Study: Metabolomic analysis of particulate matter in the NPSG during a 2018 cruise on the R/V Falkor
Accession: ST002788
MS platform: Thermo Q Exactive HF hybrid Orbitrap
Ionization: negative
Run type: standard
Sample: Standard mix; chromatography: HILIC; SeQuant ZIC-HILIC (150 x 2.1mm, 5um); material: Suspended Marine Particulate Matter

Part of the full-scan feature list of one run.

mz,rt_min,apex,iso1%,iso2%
191.093,18.94,1.3e5,-,-
135.030,18.94,1.1e5,-,-
104.024,18.94,1.1e5,-,-
103.039,18.94,1.0e5,-,-
135.970,18.97,1.1e5,-,-
158.007,18.97,9.5e4,-,-
219.088,18.97,8.1e4,-,-
60.967,18.98,3.5e5,-,-
61.036,18.98,2.1e5,-,-
61.004,18.98,1.4e5,-,-
99.044,18.98,1.1e5,-,-
174.941,18.98,9.5e4,-,-
94.963,18.98,9.1e4,-,-
143.071,18.98,8.6e4,-,-
61.010,19.00,1.5e5,-,-
288.958,19.00,1.1e5,-,-
277.130,19.00,1.1e5,-,-
76.969,19.01,1.5e5,-,-
60.869,19.03,5.2e5,-,-
188.057,19.03,1.5e5,-,-
174.067,19.04,1.0e5,-,-
215.093,19.06,1.5e5,-,-
233.191,19.07,9.8e4,-,-
108.055,19.09,1.1e5,-,-
84.008,19.10,1.3e5,-,-
213.073,19.12,1.4e5,-,-
171.138,19.12,1.2e5,-,-
272.925,19.12,1.0e5,-,-
94.004,19.14,1.7e5,-,-
100.039,19.14,1.5e5,-,-
108.039,19.14,1.3e5,-,-
112.039,19.14,1.1e5,-,-
101.035,19.14,1.0e5,-,-
61.027,19.15,3.0e5,-,-
60.957,19.15,1.9e5,-,-
119.060,19.15,8.3e4,-,-
61.009,19.17,1.6e5,-,-
61.017,19.18,4.2e5,-,-
230.967,19.18,1.4e5,-,-
164.082,19.18,1.1e5,-,-
